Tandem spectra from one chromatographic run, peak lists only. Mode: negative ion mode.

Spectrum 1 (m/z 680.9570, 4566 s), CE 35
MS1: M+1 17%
main peaks, 10-100% at m/z 218.9347 / 255.2485 / 268.8775 / 318.7160 / 331.2712 / 381.0085 / 431.0951 / 445.3456 / 475.4331 / 480.9160 / 489.5471 / 497.4874 / 520.4610 / 577.3195 / 581.4515 / 590.5480 / 617.4434 / 618.1293 / 621.4406 / 622.6573 / 625.7885 / 634.2409 / 635.1321 / 637.0887 / 660.9863 / 662.9410 / 663.6274 / 666.4278.

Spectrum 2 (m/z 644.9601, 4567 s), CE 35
main peaks, 10-100% at m/z 581.1373.
other peaks, 0-10% at m/z 430.9654 / 548.0535 / 557.1024 / 600.8356 / 608.2818 / 609.4387 / 625.1696 / 629.8079.

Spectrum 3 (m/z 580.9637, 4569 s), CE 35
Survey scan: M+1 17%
main peaks, 10-100% at m/z 168.8535 / 281.1224 / 319.0400 / 331.0568 / 348.2364 / 381.0442 / 431.1209 / 493.3625 / 501.4493 / 518.5747 / 534.3174 / 535.5047 / 546.5438 / 562.4455 / 563.7685.
other peaks, 0-10% at m/z 221.8878 / 231.0262 / 318.1865 / 338.7866 / 408.4556 / 476.8465 / 483.1432 / 489.3189 / 513.0765 / 517.2230 / 545.1015 / 552.2203 / 561.2264.

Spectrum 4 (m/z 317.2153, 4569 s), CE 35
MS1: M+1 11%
main peaks, 10-100% at m/z 299.2723.
other peaks, 0-10% at m/z 301.3683.

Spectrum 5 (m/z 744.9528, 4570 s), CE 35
main peaks, 10-100% at m/z 279.2469 / 280.2689 / 507.2676 / 508.3578 / 681.0267.
other peaks, 0-10% at m/z 255.3210 / 278.2192 / 391.3730 / 414.0259 / 484.4638 / 509.4551 / 698.8482 / 710.0690 / 724.8813.

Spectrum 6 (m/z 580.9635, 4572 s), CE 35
main peaks, 10-100% at m/z 168.9789 / 268.9627 / 271.3178 / 281.0496 / 281.8972 / 331.0674 / 359.2937 / 362.1310 / 363.3948 / 379.4465 / 381.1494 / 403.2505 / 485.4077 / 487.2695 / 501.4102 / 506.2668 / 508.0515 / 519.4017 / 521.4037 / 534.4504 / 535.3540 / 537.2700 / 539.5883 / 545.2830 / 561.2880 / 562.2711 / 563.2045 / 563.8619.

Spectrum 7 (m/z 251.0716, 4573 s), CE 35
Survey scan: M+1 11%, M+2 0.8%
main peaks, 10-100% at m/z 157.8869 / 206.8685 / 208.1829 / 210.2337 / 210.8830 / 216.0868 / 223.1929 / 224.1794 / 225.0091 / 233.2927 / 236.0717.

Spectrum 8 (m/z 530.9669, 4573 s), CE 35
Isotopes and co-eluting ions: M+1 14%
main peaks, 10-100% at m/z 156.0129 / 219.0441 / 255.3025 / 269.1003 / 280.9740 / 331.0901 / 343.2977 / 380.9950 / 389.1693 / 434.2836 / 437.5020 / 456.9350 / 460.8008 / 463.4417 / 466.3663 / 468.7002 / 470.6537 / 471.5777 / 479.3939 / 484.5069 / 486.2213 / 491.0222 / 494.1980 / 495.3451 / 502.5767 / 511.9952 / 513.2044 / 515.5778.

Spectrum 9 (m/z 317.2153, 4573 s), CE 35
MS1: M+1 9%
main peaks, 10-100% at m/z 299.1768.

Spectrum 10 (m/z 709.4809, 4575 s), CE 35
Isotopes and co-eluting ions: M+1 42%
main peaks, 10-100% at m/z 279.2539 / 280.3386.
other peaks, 0-10% at m/z 429.3145 / 441.2562 / 447.3724 / 448.3129 / 459.4328 / 479.2454 / 499.3099 / 625.9514 / 646.9454 / 663.8350 / 664.7012 / 693.3951.

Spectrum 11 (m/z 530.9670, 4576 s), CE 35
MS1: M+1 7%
main peaks, 10-100% at m/z 168.9767 / 218.9542 / 268.8751 / 281.1820 / 330.9987 / 351.3423 / 381.0915 / 412.5078 / 425.2162 / 434.3871 / 435.2771 / 438.7639 / 458.7427 / 470.2709 / 471.3815 / 485.3443 / 486.4811 / 488.1252 / 489.0352 / 494.3839 / 495.4842 / 501.4999 / 503.2029 / 503.9886 / 511.3780 / 512.5557 / 513.2573.
other peaks, 0-10% at m/z 343.4126.

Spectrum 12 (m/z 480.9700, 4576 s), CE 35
main peaks, 10-100% at m/z 169.0007 / 218.8175 / 259.0515 / 268.3329 / 281.0962 / 330.9470 / 332.2246 / 362.1868 / 407.0527 / 412.9644 / 419.2255 / 421.2703 / 431.1112 / 434.4180 / 435.0229 / 436.3773 / 437.3218 / 444.0072 / 445.1149 / 447.0965 / 451.2716 / 452.4462 / 462.4490 / 463.3637.
other peaks, 0-10% at m/z 375.0849 / 393.3825 / 401.7340 / 461.1051.

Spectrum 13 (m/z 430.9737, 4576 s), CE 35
main peaks, 10-100% at m/z 159.1848 / 169.0078 / 263.1608 / 274.9896 / 281.1027 / 326.8247 / 328.9030 / 357.0629 / 369.4561 / 384.1589 / 386.4082 / 387.1822 / 389.1377 / 391.1424 / 394.8445 / 402.2666 / 410.7367 / 412.3424 / 413.4314 / 414.3619 / 415.1126.
other peaks, 0-10% at m/z 135.9303 / 219.0067 / 282.8775 / 289.1070 / 367.3120 / 383.0348 / 398.2168.

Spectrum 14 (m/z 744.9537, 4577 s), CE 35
main peaks, 10-100% at m/z 255.2986 / 279.1636 / 507.3649 / 508.4133 / 509.4901 / 681.0424.
other peaks, 0-10% at m/z 253.9353 / 277.3144 / 278.1764 / 412.3625 / 413.2460 / 414.3734 / 415.2698 / 416.3763 / 484.2910 / 487.3436 / 506.0434 / 630.3192 / 676.8234 / 700.2874 / 725.2438 / 726.6834.

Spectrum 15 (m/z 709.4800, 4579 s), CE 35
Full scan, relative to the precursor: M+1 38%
main peaks, 10-100% at m/z 279.2804 / 280.3179 / 447.2699.
other peaks, 0-10% at m/z 429.0401 / 448.2700 / 642.5942 / 670.9185.

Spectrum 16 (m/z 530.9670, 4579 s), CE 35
main peaks, 10-100% at m/z 171.0489 / 230.7825 / 269.1050 / 281.0743 / 321.1755 / 331.0220 / 349.0367 / 381.0400 / 382.7174 / 434.1324 / 435.2319 / 442.3146 / 446.2709 / 447.6922 / 450.4645 / 475.2246 / 476.3087 / 479.5209 / 480.2518 / 484.5865 / 485.3121 / 488.0764 / 494.2905 / 495.1171 / 500.0006 / 512.1625 / 513.7465 / 516.2244.

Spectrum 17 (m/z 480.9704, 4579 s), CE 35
main peaks, 10-100% at m/z 169.0814 / 218.9418 / 231.1362 / 281.1458 / 331.1794 / 360.6538 / 380.2000 / 381.1411 / 391.1552 / 422.4997 / 429.1206 / 434.2565 / 435.0092 / 437.3321 / 441.0901 / 444.1401 / 445.2122 / 447.2513 / 453.3948.
other peaks, 0-10% at m/z 153.0580 / 241.0571 / 245.0464 / 313.2690 / 417.0339 / 418.4273 / 423.3687 / 436.3324 / 456.0713.

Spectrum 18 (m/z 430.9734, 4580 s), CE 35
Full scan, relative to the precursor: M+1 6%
main peaks, 10-100% at m/z 169.0294 / 171.0308 / 281.0191 / 284.3183 / 289.2955 / 342.3785 / 357.9966 / 369.3095 / 385.1025 / 386.3317 / 387.1099 / 394.9425 / 398.1228 / 400.2502 / 410.3469 / 412.3194 / 413.3991 / 414.2860.
other peaks, 0-10% at m/z 223.1022 / 296.0222 / 297.3626 / 308.0607 / 333.2828 / 336.3932 / 368.3355 / 393.3753 / 407.9004 / 411.0606.

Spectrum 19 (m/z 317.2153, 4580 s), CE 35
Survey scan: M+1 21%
main peaks, 10-100% at m/z 299.2141.
other peaks, 0-10% at m/z 301.3677.

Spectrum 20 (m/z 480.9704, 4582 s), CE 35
main peaks, 10-100% at m/z 169.0322 / 213.1231 / 218.9992 / 280.9160 / 297.1005 / 310.1171 / 331.1151 / 379.3690 / 385.3257 / 411.1909 / 418.3292 / 421.1371 / 433.9146 / 435.3160 / 444.7186 / 463.2711 / 471.8596.
other peaks, 0-10% at m/z 245.1905 / 269.7948 / 286.9124 / 295.1000 / 311.1441 / 345.2099 / 364.0162 / 375.4168 / 393.2348 / 436.4420 / 443.8440.

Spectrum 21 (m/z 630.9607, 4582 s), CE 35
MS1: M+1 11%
main peaks, 10-100% at m/z 197.1475 / 280.9980 / 318.8854 / 331.0013 / 361.9377 / 377.0060 / 380.9224 / 383.2153 / 392.3602 / 416.1334 / 431.3665 / 433.9637 / 439.3032 / 445.3455 / 461.0187 / 481.3847 / 485.4334 / 501.3551 / 542.4245 / 544.9360 / 552.2106 / 555.0917 / 556.4235 / 565.4062 / 584.3688 / 585.3029 / 611.0762 / 613.2584.

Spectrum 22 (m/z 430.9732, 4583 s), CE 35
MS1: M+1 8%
main peaks, 10-100% at m/z 168.9795 / 275.2953 / 280.9629 / 301.3051 / 341.1492 / 359.2130 / 363.2344 / 371.3427 / 373.2535 / 384.3264 / 387.0454 / 388.4181 / 391.1369 / 392.2214 / 396.4888 / 412.2489 / 413.4853 / 414.2189.
other peaks, 0-10% at m/z 153.0822 / 178.0061 / 201.2067 / 231.0317 / 269.2546 / 323.3176 / 348.4132 / 357.2179 / 375.4266 / 395.3513.

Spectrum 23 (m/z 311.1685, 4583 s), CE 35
main peaks, 10-100% at m/z 183.0515 / 184.0191 / 196.9819 / 198.1274 / 267.2810 / 293.2008.
other peaks, 0-10% at m/z 169.1749 / 170.0947 / 199.1070 / 209.1830 / 211.1682 / 225.1199 / 226.0764 / 240.2070 / 247.0934 / 253.0379 / 254.1896 / 254.9758 / 265.0865 / 271.2470 / 281.2200 / 296.1715.

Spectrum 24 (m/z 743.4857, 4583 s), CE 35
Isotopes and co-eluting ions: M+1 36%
main peaks, 10-100% at m/z 508.3214 / 509.4435 / 681.0320.
other peaks, 0-10% at m/z 506.4784 / 507.3600 / 561.9855 / 668.5594 / 709.3034 / 724.7794 / 727.7206.

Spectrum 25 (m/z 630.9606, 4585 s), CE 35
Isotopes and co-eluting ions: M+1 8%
main peaks, 10-100% at m/z 266.7983 / 269.1005 / 279.1320 / 300.3517 / 318.9238 / 330.9099 / 351.4111 / 380.9570 / 383.4153 / 403.3054 / 406.7207 / 431.0585 / 458.4655 / 480.9120 / 499.3041 / 513.0109 / 520.5854 / 528.4296 / 535.5550 / 540.2935 / 546.8881 / 566.6513 / 575.1677 / 584.0612 / 586.3889 / 598.1157 / 612.4832 / 613.6608.

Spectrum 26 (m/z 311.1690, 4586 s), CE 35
main peaks, 10-100% at m/z 182.9374 / 183.9771 / 247.2732 / 267.2321 / 293.0968.
other peaks, 0-10% at m/z 136.9715 / 170.1748 / 193.1609 / 197.0483 / 198.0928 / 211.1995 / 239.1322 / 240.0219 / 254.7564 / 269.3069 / 271.2026 / 293.7379.

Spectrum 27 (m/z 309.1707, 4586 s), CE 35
main peaks, 10-100% at m/z 209.2352 / 265.1011 / 291.1975.
other peaks, 0-10% at m/z 96.9305 / 98.9743 / 205.0815 / 214.8997 / 219.2269 / 221.0792 / 223.0044 / 234.9743 / 241.0184 / 251.2578 / 264.2033 / 279.0305 / 289.2911.

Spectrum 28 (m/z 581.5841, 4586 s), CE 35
main peaks, 10-100% at m/z 248.1331 / 281.0899 / 318.8561 / 331.1453 / 363.2885 / 381.1097 / 381.9704 / 383.3255 / 395.4244 / 407.9274 / 411.8129 / 493.4946 / 501.0756 / 502.3038 / 514.2946 / 519.4805 / 529.2484 / 538.2178 / 543.5108 / 545.0743 / 561.0778 / 563.4469.
other peaks, 0-10% at m/z 218.9406 / 284.9105 / 357.1107 / 467.4553 / 523.8694 / 536.2507.

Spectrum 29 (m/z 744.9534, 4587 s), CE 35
main peaks, 10-100% at m/z 255.3148 / 277.2589 / 278.2129 / 279.2239 / 507.3306 / 508.3369 / 680.9770.
other peaks, 0-10% at m/z 253.2661 / 413.9949 / 415.2778 / 416.4062 / 448.6550 / 483.5447 / 488.4590 / 509.3554 / 514.0565 / 638.3136 / 640.2556 / 656.7703 / 661.2281 / 698.4424 / 701.1730 / 725.0276 / 726.7429 / 735.2667.

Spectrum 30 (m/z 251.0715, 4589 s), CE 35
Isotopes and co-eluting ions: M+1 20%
main peaks, 10-100% at m/z 183.1008 / 206.9533 / 208.0783 / 209.1273 / 222.0484 / 223.1102 / 233.2547.
other peaks, 0-10% at m/z 94.1168 / 148.9745 / 165.2165 / 166.9787 / 173.9012 / 181.2295 / 235.2141.

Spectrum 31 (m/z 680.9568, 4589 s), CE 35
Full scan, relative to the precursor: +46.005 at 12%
main peaks, 10-100% at m/z 219.0597 / 268.9663 / 275.1209 / 277.0994 / 281.0562 / 295.3074 / 299.3458 / 308.8966 / 368.7171 / 380.9487 / 431.1662 / 453.1985 / 481.0422 / 482.1693 / 517.1977 / 520.1481 / 540.4968 / 545.0459 / 569.1361 / 585.5571 / 609.0624 / 620.1001 / 622.4077 / 634.3421 / 637.5776 / 648.2574 / 661.0620 / 663.1758.

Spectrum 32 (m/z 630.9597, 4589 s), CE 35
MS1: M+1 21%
main peaks, 10-100% at m/z 318.9512 / 331.1142 / 381.1007 / 429.2506 / 430.4250 / 431.1037 / 454.5549 / 568.2309 / 584.5759 / 585.2869 / 587.5494 / 594.5486 / 600.0103 / 612.3182 / 613.0406.
other peaks, 0-10% at m/z 342.4190 / 433.2112 / 441.2496 / 468.3580 / 480.9662 / 506.5423 / 530.3998 / 545.6827 / 562.9675 / 570.2324 / 571.3397 / 591.2261 / 621.8059.

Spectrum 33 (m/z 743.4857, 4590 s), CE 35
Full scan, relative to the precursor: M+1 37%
main peaks, 10-100% at m/z 508.2919 / 509.3962 / 681.0443.
other peaks, 0-10% at m/z 254.2243 / 279.2998 / 313.0670 / 396.8462 / 507.4988 / 625.2818 / 687.5403 / 700.9824.

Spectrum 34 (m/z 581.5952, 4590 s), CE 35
main peaks, 10-100% at m/z 219.0157 / 268.9068 / 281.1287 / 318.9155 / 331.0497 / 381.0450 / 431.0674 / 493.5749 / 512.2734 / 514.2653 / 519.3135 / 521.1130 / 522.3553 / 527.5927 / 535.3820 / 536.9700 / 537.8000 / 539.4058 / 545.0787 / 561.4547 / 563.5173 / 564.1340.
other peaks, 0-10% at m/z 281.9474 / 372.8782 / 395.6716 / 518.5077 / 523.3793 / 562.1859.

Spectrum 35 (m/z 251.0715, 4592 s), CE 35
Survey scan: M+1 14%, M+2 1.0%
main peaks, 10-100% at m/z 149.0530 / 194.1594 / 206.0453 / 207.1729 / 208.1493 / 209.1714 / 222.1732 / 223.1596 / 224.1082 / 233.1690 / 235.1682.
other peaks, 0-10% at m/z 87.0060 / 104.9666 / 178.9948 / 193.2450 / 195.1933 / 234.2820.

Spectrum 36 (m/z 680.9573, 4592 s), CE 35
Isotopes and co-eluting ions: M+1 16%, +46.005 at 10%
main peaks, 10-100% at m/z 218.9410 / 279.2153 / 281.2482 / 282.0928 / 331.0442 / 341.1976 / 380.9921 / 397.4105 / 430.9550 / 438.1825 / 470.3763 / 494.4476 / 518.4388 / 562.1561 / 565.5566 / 585.4188 / 588.1890 / 596.2061 / 612.6534 / 633.2789 / 634.4402 / 636.1204 / 641.0267 / 650.5640 / 661.7900 / 663.6744.
other peaks, 0-10% at m/z 461.7118 / 617.4104.

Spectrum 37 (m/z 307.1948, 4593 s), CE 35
main peaks, 10-100% at m/z 152.9723 / 178.1194 / 201.2047 / 202.0895 / 209.2537 / 235.2293 / 250.2999 / 261.1345 / 263.1762 / 264.1233 / 265.0522 / 279.0841 / 287.0871 / 287.9843 / 289.1848 / 290.1553.
other peaks, 0-10% at m/z 129.0617 / 253.1337.

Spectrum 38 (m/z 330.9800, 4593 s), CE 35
main peaks, 10-100% at m/z 313.2621.
other peaks, 0-10% at m/z 158.8444 / 255.9312 / 257.1281 / 285.1673 / 287.0976 / 302.1018 / 312.0119 / 313.9804.

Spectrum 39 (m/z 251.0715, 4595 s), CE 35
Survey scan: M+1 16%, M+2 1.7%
main peaks, 10-100% at m/z 207.1528 / 208.1134 / 209.0645 / 222.0860 / 223.0973 / 233.0313.
other peaks, 0-10% at m/z 195.2178 / 197.0233 / 204.8347 / 235.2002.

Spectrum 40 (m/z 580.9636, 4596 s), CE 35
main peaks, 10-100% at m/z 219.1031 / 281.1803 / 331.1174 / 369.1581 / 380.9531 / 430.6813 / 431.4492 / 446.0937 / 484.0125 / 492.3032 / 521.2053 / 534.3340 / 535.5645 / 536.2465 / 544.8297 / 561.1875 / 562.5688 / 563.4147.
other peaks, 0-10% at m/z 222.1022 / 279.0506 / 319.2100 / 390.2283 / 408.4026 / 507.4543 / 513.2718 / 537.0735 / 544.1743 / 546.4717.

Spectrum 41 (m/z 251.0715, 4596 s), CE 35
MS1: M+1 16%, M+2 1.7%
main peaks, 10-100% at m/z 208.0189 / 209.1033 / 223.1886 / 223.9929.
other peaks, 0-10% at m/z 154.9567 / 184.2230 / 232.8618 / 237.1647.

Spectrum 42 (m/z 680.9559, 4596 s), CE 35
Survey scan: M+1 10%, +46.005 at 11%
main peaks, 10-100% at m/z 255.2849 / 269.1650 / 281.1155 / 380.6795 / 433.8583 / 435.4406 / 445.5251 / 455.3564 / 459.3377 / 481.0023 / 514.0957 / 556.3577 / 558.6030 / 575.5207 / 594.8610 / 619.0748 / 633.4643 / 635.1995 / 636.2087 / 637.2792 / 638.1474 / 645.2762 / 661.0171 / 662.3385 / 663.1210 / 663.7217 / 669.9742 / 678.9137.

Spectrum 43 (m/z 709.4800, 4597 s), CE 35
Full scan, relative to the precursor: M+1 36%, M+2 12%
main peaks, 10-100% at m/z 279.2899 / 281.3099 / 343.0511 / 382.8683 / 397.3714 / 458.2457 / 459.3008 / 483.2277 / 599.4545 / 649.3623 / 657.0613 / 665.4384 / 673.5203 / 683.1865 / 693.9502.
other peaks, 0-10% at m/z 207.8770 / 256.9485 / 394.1977 / 411.0584 / 427.1780 / 511.3879 / 536.0005 / 642.2427 / 643.7206 / 666.9445 / 669.7521 / 670.5126 / 674.9299.

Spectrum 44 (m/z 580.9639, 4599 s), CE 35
main peaks, 10-100% at m/z 218.9418 / 229.1065 / 269.1239 / 281.0483 / 319.0937 / 331.0656 / 373.0253 / 377.0702 / 380.9664 / 381.9055 / 399.2820 / 424.0922 / 433.3986 / 442.3192 / 464.9660 / 484.2348 / 518.9211 / 520.7154 / 521.6354 / 532.7586 / 534.4153 / 535.0948 / 536.5492 / 547.3867 / 561.3050 / 562.6384 / 563.3775 / 571.2074.

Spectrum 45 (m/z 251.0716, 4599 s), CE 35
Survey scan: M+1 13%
main peaks, 10-100% at m/z 141.0287 / 150.0418 / 181.0630 / 208.1789 / 223.0918 / 224.0183 / 233.2493 / 234.1915 / 237.1385.
other peaks, 0-10% at m/z 155.0159 / 207.0880 / 216.8925.

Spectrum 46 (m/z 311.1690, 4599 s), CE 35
main peaks, 10-100% at m/z 183.0348 / 184.0169 / 197.0799 / 249.1816 / 267.1440 / 293.2986.
other peaks, 0-10% at m/z 156.9839 / 169.9343 / 171.1376 / 179.0591 / 198.1558 / 209.0635 / 213.1682 / 231.1401 / 233.1830 / 239.1829 / 243.2438 / 247.2874 / 251.2549 / 253.3065 / 266.2088 / 271.0992 / 274.8190 / 281.2484 / 283.2890 / 284.0309 / 291.1358 / 296.0323.

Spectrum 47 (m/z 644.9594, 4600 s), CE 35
main peaks, 10-100% at m/z 581.0313.
other peaks, 0-10% at m/z 571.5674 / 576.6091 / 600.2993 / 601.1666 / 608.3090 / 624.7954 / 626.3336 / 627.1280.

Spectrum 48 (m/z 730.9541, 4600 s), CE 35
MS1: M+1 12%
main peaks, 10-100% at m/z 219.2305 / 281.0997 / 331.1903 / 349.3475 / 398.3872 / 416.1020 / 431.2712 / 481.2026 / 530.9242 / 559.3653 / 574.2747 / 638.5213 / 642.0634 / 646.7089 / 659.1840 / 662.8950 / 667.1774 / 668.7798 / 676.8110 / 683.4232 / 684.4249 / 687.3221 / 691.0084 / 692.1671 / 695.6448 / 701.1301 / 707.9922 / 712.7078.

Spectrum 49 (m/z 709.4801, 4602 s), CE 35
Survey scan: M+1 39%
main peaks, 10-100% at m/z 279.3326 / 280.3396 / 447.3170.
other peaks, 0-10% at m/z 430.3389 / 689.9771.

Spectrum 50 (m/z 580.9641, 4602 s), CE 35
main peaks, 10-100% at m/z 180.9814 / 280.9796 / 319.0335 / 331.1046 / 381.1264 / 411.2901 / 429.1985 / 431.1002 / 476.5440 / 478.4102 / 481.7219 / 485.4376 / 489.7943 / 501.3600 / 503.9379 / 523.7150 / 535.1938 / 537.2112 / 542.1917 / 544.4048 / 545.3113 / 549.2933 / 562.4296 / 563.9404.
other peaks, 0-10% at m/z 341.2814 / 509.4852 / 517.3224 / 537.8967.

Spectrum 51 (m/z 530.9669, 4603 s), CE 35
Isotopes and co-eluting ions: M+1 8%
main peaks, 10-100% at m/z 169.0443 / 219.1564 / 242.2625 / 280.9727 / 285.1990 / 315.1487 / 331.1806 / 332.3124 / 379.1258 / 381.1266 / 429.0950 / 434.3926 / 435.3531 / 445.3795 / 472.7908 / 479.2594 / 484.2941 / 486.2824 / 487.3140 / 491.2468 / 494.4851 / 502.7415 / 505.1425 / 511.1341 / 512.2300 / 513.4461 / 517.0777 / 524.1098.

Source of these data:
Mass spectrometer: LTQ-FT (Thermo Fisher Scientific)
Sample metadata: a blank or control run
Data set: LC-MS analysis of parsley
Repository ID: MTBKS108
